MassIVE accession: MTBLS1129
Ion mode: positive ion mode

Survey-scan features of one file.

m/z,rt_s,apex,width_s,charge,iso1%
770.684,250,6.3e4,2,-,-
549.774,250,6.0e4,3,-,-
642.078,250,6.0e4,3,-,-
771.274,250,5.9e4,3,1,52
958.595,250,5.8e4,3,-,-
556.205,250,5.7e4,2,-,-
646.399,250,5.6e4,2,3,162
649.406,250,5.5e4,3,3,92
958.343,250,5.2e4,3,2,86
642.723,250,5.1e4,2,3,84
771.077,250,4.9e4,2,-,-
639.561,250,4.9e4,3,2,48
780.480,250,4.8e4,2,-,-
642.401,250,4.3e4,2,-,-
561.933,250,4.0e4,3,-,-
771.674,250,3.9e4,2,-,-
553.770,250,3.9e4,2,-,-
770.081,250,3.7e4,2,-,-
640.217,250,3.4e4,2,-,-
959.582,250,3.3e4,3,-,-
560.065,250,3.3e4,2,-,-
550.770,250,3.2e4,2,-,-
563.346,250,3.2e4,1,-,-
563.625,250,3.1e4,2,-,-
958.092,250,2.7e4,2,-,-
562.496,250,6.9e4,2,-,-
788.094,250,6.9e4,2,-,-
653.902,250,6.9e4,2,3,71
779.089,250,6.7e4,3,-,-
562.352,250,6.6e4,2,-,-
652.083,250,6.6e4,2,-,-
780.081,250,6.2e4,2,-,-
787.892,250,6.2e4,2,-,-
561.790,250,6.0e4,2,-,-
659.416,250,5.8e4,3,-,-
969.601,250,5.3e4,2,-,-
650.232,250,5.3e4,2,1,60
569.352,250,5.2e4,2,-,-
779.490,250,5.1e4,3,-,-
780.281,250,5.0e4,2,-,-
568.500,250,4.9e4,2,-,-
656.909,250,4.9e4,3,-,-
561.644,250,4.8e4,3,-,-
969.350,250,4.7e4,3,1,51
556.913,250,4.5e4,2,-,-
562.636,250,4.5e4,2,-,-
643.230,250,4.4e4,2,2,81
562.208,250,4.3e4,2,-,-
563.061,250,4.2e4,3,-,-
559.919,250,4.1e4,2,-,-
779.882,250,4.0e4,3,-,-
649.237,250,4.0e4,2,3,134
647.224,250,3.7e4,2,-,-
563.206,250,3.6e4,2,-,-
778.888,250,3.6e4,2,-,-
562.917,250,3.5e4,2,-,-
555.356,250,3.5e4,2,-,-
779.690,250,3.4e4,2,-,-
556.349,250,3.4e4,3,-,-
657.088,250,3.3e4,2,-,-
770.883,250,3.3e4,2,-,-
789.283,250,3.2e4,2,-,-
559.774,250,3.2e4,2,-,-
970.591,250,3.1e4,2,-,-
563.772,250,3.0e4,2,-,-
781.072,250,3.0e4,1,-,-
557.624,250,2.9e4,2,-,-
565.500,250,2.8e4,2,-,-
648.227,250,2.7e4,2,-,-
787.692,250,2.5e4,2,-,-
969.099,250,2.4e4,2,-,-
559.211,250,2.4e4,2,-,-
565.932,250,2.3e4,2,-,-
572.354,250,2.2e4,3,-,-
574.933,251,7.3e4,2,-,-
575.073,251,7.2e4,2,-,-
660.087,251,5.7e4,2,-,-
567.935,251,5.7e4,2,-,-
568.930,251,5.7e4,2,-,-
668.081,251,5.7e4,3,2,86
788.884,251,5.4e4,2,1,43
656.741,251,5.3e4,2,2,46
788.295,251,5.0e4,2,-,-
575.640,251,4.8e4,2,-,-
980.608,251,4.6e4,3,-,-
789.085,251,4.6e4,3,-,-
666.753,251,4.5e4,2,-,-
664.251,251,4.5e4,2,-,-
991.614,251,4.3e4,2,-,-
574.367,251,4.2e4,2,-,-
569.493,251,4.1e4,3,-,-
574.223,251,4.1e4,3,-,-
657.736,251,4.0e4,2,1,66
980.354,251,3.9e4,3,2,89
562.781,251,3.6e4,2,-,-
571.788,251,3.6e4,2,-,-
788.690,251,3.5e4,2,-,-
572.639,251,3.3e4,2,-,-
970.841,251,3.2e4,2,-,-
567.789,251,3.1e4,2,-,-
569.209,251,3.1e4,2,-,-
566.349,251,3.1e4,1,-,-
574.085,251,2.8e4,2,-,-
648.396,251,2.8e4,3,-,-
657.572,251,2.8e4,2,-,-
655.734,251,2.8e4,2,2,93
563.914,251,2.8e4,2,-,-
565.784,251,2.7e4,2,-,-
572.786,251,2.7e4,2,-,-
569.068,251,2.7e4,2,-,-
575.361,251,2.7e4,2,-,-
796.496,251,2.5e4,2,-,-
664.908,251,2.4e4,2,-,-
663.235,251,2.3e4,2,-,-
788.494,251,2.3e4,2,-,-
798.684,251,1.9e4,2,-,-
674.426,251,7.4e4,3,2,62
581.363,251,6.5e4,2,-,-
796.702,251,6.0e4,2,-,-
796.898,251,5.5e4,2,-,-
575.785,251,5.2e4,2,-,-
580.656,251,5.2e4,2,-,-
574.791,251,5.2e4,2,-,-
581.509,251,5.1e4,2,-,-
575.216,251,5.0e4,2,-,-
580.801,251,4.8e4,2,-,-
805.502,251,4.7e4,2,-,-
580.514,251,4.6e4,2,-,-
797.691,251,4.5e4,3,-,-
797.888,251,4.4e4,2,-,-
582.073,251,4.4e4,2,-,-
797.099,251,4.2e4,2,-,-
806.696,251,3.8e4,2,-,-
797.495,251,3.7e4,2,-,-
574.510,251,3.7e4,2,-,-
571.935,251,3.6e4,2,-,-
581.649,251,3.6e4,2,-,-
578.787,251,3.6e4,2,-,-
991.365,251,3.5e4,3,2,87
667.418,251,3.5e4,2,-,-
569.634,251,3.5e4,2,-,-
578.936,251,3.3e4,2,-,-
582.216,251,3.2e4,2,-,-
678.754,251,3.1e4,3,-,-
798.090,251,3.1e4,2,-,-
668.413,251,3.0e4,2,3,179
981.596,251,3.0e4,2,-,-
572.498,251,2.9e4,2,-,-
672.247,251,2.9e4,2,-,-
664.740,251,2.8e4,2,3,82
574.650,251,2.8e4,1,-,-
664.416,251,2.8e4,2,-,-
582.638,251,2.7e4,2,-,-
575.499,251,2.7e4,3,-,-
992.605,251,2.6e4,2,2,75
569.919,251,2.3e4,2,-,-
789.486,251,2.3e4,2,-,-
576.068,251,2.0e4,2,-,-
675.086,251,7.4e4,2,3,84
674.261,251,7.4e4,3,3,83
681.764,251,7.1e4,3,2,69
587.653,251,6.7e4,3,-,-
581.222,251,6.5e4,2,-,-
587.512,251,6.2e4,2,-,-
681.601,251,6.1e4,3,3,83
682.590,251,6.0e4,3,1,36
586.946,251,5.8e4,3,-,-
587.797,251,5.7e4,2,-,-
586.803,251,5.5e4,2,-,-
805.704,251,5.0e4,2,-,-
581.931,251,4.9e4,2,-,-
587.091,251,4.2e4,2,-,-
674.760,251,3.9e4,2,-,-
581.078,251,3.9e4,3,-,-
814.307,251,3.8e4,2,-,-
580.943,251,3.7e4,2,-,-
588.362,251,3.6e4,2,-,-
814.510,251,3.5e4,2,-,-
805.905,251,3.4e4,2,-,-
806.494,251,3.4e4,2,-,-
575.926,251,3.4e4,2,-,-
588.506,251,3.3e4,2,-,-
690.092,251,3.3e4,2,2,87
678.922,251,3.3e4,2,-,-
815.300,251,3.2e4,2,-,-
588.081,251,3.1e4,2,-,-
814.710,251,3.0e4,2,-,-
675.586,251,2.8e4,2,3,143
671.588,251,2.6e4,2,-,-
590.653,251,2.6e4,2,-,-
582.782,251,2.6e4,2,-,-
806.299,251,2.6e4,2,-,-
578.642,251,2.4e4,2,-,-
683.088,251,2.4e4,2,3,128
682.924,251,2.4e4,2,3,158
588.646,251,2.3e4,2,-,-
591.648,251,2.3e4,2,-,-
815.700,251,2.2e4,2,-,-
578.219,251,2.1e4,2,-,-
593.801,252,6.7e4,2,1,54
593.941,252,6.3e4,2,-,-
689.103,252,6.1e4,2,2,63
689.758,252,6.0e4,2,1,56
594.087,252,5.7e4,2,-,-
581.788,252,4.6e4,2,-,-
688.938,252,4.6e4,2,3,95
600.376,252,4.4e4,2,-,-
587.368,252,4.1e4,2,-,-
593.659,252,4.0e4,2,-,-
594.650,252,3.9e4,2,-,-
588.219,252,3.8e4,2,-,-
682.103,252,3.7e4,2,-,-
823.311,252,3.3e4,2,-,-
815.500,252,3.3e4,2,1,47
593.376,252,3.2e4,2,-,-
590.800,252,3.1e4,2,-,-
823.113,252,3.1e4,2,-,-
824.309,252,3.0e4,2,-,-
824.106,252,3.0e4,2,-,-
688.768,252,2.7e4,2,-,-
592.951,252,2.6e4,2,-,-
689.436,252,2.6e4,2,-,-
824.503,252,2.6e4,2,-,-
593.522,252,2.3e4,2,-,-
601.084,252,2.3e4,2,-,-
815.104,252,2.3e4,2,-,-
584.796,252,1.8e4,1,-,-
600.090,252,5.5e4,2,-,-
600.232,252,5.3e4,3,-,-
696.437,252,5.0e4,2,2,57
599.527,252,4.7e4,2,-,-
606.379,252,4.7e4,2,-,-
697.096,252,4.5e4,2,3,77
697.265,252,4.4e4,2,2,45
696.273,252,4.3e4,2,3,89
599.669,252,4.3e4,2,-,-
593.235,252,4.1e4,2,-,-
599.950,252,4.0e4,3,-,-
600.802,252,3.9e4,2,-,-
599.379,252,3.8e4,2,-,-
594.510,252,3.6e4,2,-,-
605.959,252,3.5e4,2,-,-
600.662,252,3.3e4,2,-,-
597.796,252,3.1e4,2,-,-
599.811,252,3.0e4,2,-,-
832.122,252,3.0e4,2,-,-
703.615,252,2.9e4,2,3,90
607.088,252,2.9e4,2,-,-
606.806,252,2.8e4,2,-,-
831.917,252,2.7e4,2,1,80
696.773,252,2.7e4,2,-,-
823.515,252,2.7e4,2,-,-
833.108,252,2.4e4,2,-,-
832.325,252,2.3e4,2,-,-
841.917,252,2.3e4,2,-,-
841.125,252,2.2e4,2,-,-
606.102,252,2.2e4,2,-,-
596.951,252,2.0e4,2,-,-
679.749,252,2.0e4,2,-,-
601.500,252,1.8e4,2,-,-
833.310,252,1.7e4,2,-,-
690.425,252,1.5e4,2,2,89
841.520,252,1.5e4,2,-,-
693.430,252,1.5e4,2,3,131
606.523,252,5.0e4,2,-,-
606.665,252,4.6e4,2,-,-
605.814,252,4.6e4,2,-,-
612.811,252,4.4e4,3,-,-
703.777,252,4.1e4,2,2,56
611.960,252,3.9e4,2,-,-
600.943,252,3.8e4,2,-,-
605.670,252,3.8e4,2,-,-
711.774,252,3.2e4,2,2,45
704.434,252,3.0e4,2,3,90
840.924,252,2.6e4,2,-,-
607.231,252,2.5e4,2,-,-
606.948,252,2.5e4,2,-,-
612.244,252,2.4e4,2,-,-
613.378,252,2.3e4,2,-,-
840.725,252,2.3e4,2,1,75
619.815,252,2.0e4,3,-,-
613.659,252,2.0e4,2,-,-
603.803,252,2.0e4,2,-,-
704.115,252,1.8e4,2,-,-
613.097,252,1.8e4,2,-,-
700.771,252,1.8e4,2,-,-
823.912,252,1.8e4,2,-,-
849.931,252,1.8e4,2,-,-
613.236,252,1.7e4,2,-,-
607.655,252,1.6e4,2,-,-
603.524,252,1.6e4,2,-,-
619.385,252,1.5e4,2,-,-
850.521,252,1.5e4,2,-,-
697.600,252,1.5e4,2,3,146
832.520,252,1.2e4,1,-,-
841.326,252,1.2e4,2,-,-
612.668,253,4.2e4,2,-,-
612.109,253,3.5e4,2,-,-
618.963,253,3.4e4,2,1,45
612.954,253,3.2e4,2,-,-
711.118,253,2.8e4,2,2,64
711.940,253,2.6e4,2,-,-
613.519,253,2.6e4,2,-,-
619.244,253,2.5e4,2,-,-
618.391,253,2.4e4,2,-,-
719.279,253,2.3e4,2,2,45
624.540,253,2.2e4,2,-,-
849.728,253,2.2e4,2,1,74
612.526,253,2.2e4,2,-,-
619.669,253,2.2e4,2,-,-
718.450,253,2.2e4,2,-,-
618.250,253,2.1e4,2,-,-
710.950,253,2.1e4,2,3,114
718.285,253,2.0e4,3,3,102
859.530,253,2.0e4,2,-,-
719.111,253,1.9e4,2,3,75
712.107,253,1.9e4,2,2,79
858.534,253,1.7e4,2,-,-
611.814,253,1.7e4,2,-,-
850.924,253,1.6e4,2,-,-
725.626,253,1.5e4,2,3,85
615.961,253,1.5e4,2,-,-
618.677,253,1.4e4,2,-,-
616.662,253,1.4e4,2,-,-
619.528,253,1.3e4,2,-,-
859.330,253,1.3e4,2,-,-
868.334,253,1.2e4,2,-,-
859.725,253,1.0e4,2,-,-
619.102,253,3.2e4,2,-,-
618.819,253,2.4e4,2,-,-
624.826,253,2.2e4,2,-,-
625.246,253,2.1e4,2,-,-
625.534,253,2.1e4,2,-,-
618.536,253,1.9e4,2,-,-
726.453,253,1.9e4,2,3,72
631.824,253,1.8e4,2,-,-
625.955,253,1.8e4,2,-,-
725.789,253,1.7e4,2,-,-
625.114,253,1.7e4,1,-,-
630.828,253,1.6e4,2,-,-
625.817,253,1.6e4,2,-,-
626.100,253,1.5e4,2,-,-
625.675,253,1.5e4,2,-,-
624.970,253,1.4e4,2,-,-
733.954,253,1.4e4,2,-,-
733.297,253,1.4e4,2,-,-
867.341,253,1.2e4,2,-,-
858.735,253,1.2e4,2,-,-
726.282,253,1.2e4,2,3,127
867.140,253,1.2e4,2,1,86
740.460,253,1.2e4,2,-,-
626.241,253,1.2e4,1,-,-
616.814,253,1.1e4,2,-,-
632.246,253,1.1e4,2,-,-
626.661,253,9.7e3,2,-,-
741.124,253,9.4e3,2,-,-
632.531,253,9.3e3,2,-,-
719.612,253,8.8e3,2,3,126
625.389,253,2.4e4,2,-,-
631.679,253,2.1e4,2,-,-
630.971,253,1.9e4,2,1,62
631.540,253,1.8e4,2,-,-
637.967,253,1.8e4,2,-,-
733.788,253,1.2e4,2,1,66
637.123,253,1.2e4,2,-,-
632.109,253,1.0e4,2,-,-
626.384,253,9.5e3,2,-,-
868.530,253,9.3e3,2,-,-
643.835,253,7.1e3,2,-,-
885.939,253,6.9e3,2,-,-
637.827,254,1.7e4,1,1,55
638.114,254,1.3e4,2,-,-
643.697,254,1.2e4,2,-,-
876.145,254,1.1e4,2,-,-
644.259,254,1.0e4,2,-,-
643.551,254,9.8e3,2,-,-
740.633,254,9.4e3,2,-,-
893.555,254,9.0e3,1,-,-
747.803,254,8.4e3,1,-,-
649.986,254,7.9e3,2,-,-
893.756,254,6.1e3,2,-,-
748.629,254,5.9e3,2,-,-
657.405,254,5.8e3,2,-,-
650.549,254,7.8e3,2,-,-
643.404,254,7.8e3,2,-,-
755.967,254,5.9e3,2,-,-
649.698,254,5.8e3,2,-,-
656.983,254,5.9e3,2,-,-
656.701,254,5.2e3,2,-,-
663.126,254,4.8e3,2,-,-
601.878,254,4.7e3,2,-,-
662.986,254,4.6e3,1,-,-
307.180,255,6.9e3,2,-,-
314.136,256,5.3e3,2,-,-
187.127,256,7.2e4,3,1,9
479.141,257,1.9e4,3,1,18
113.963,257,1.3e4,90,-,-
290.074,257,9.3e3,4,1,13
202.216,258,6.2e3,2,-,-
353.228,258,1.2e4,3,1,18
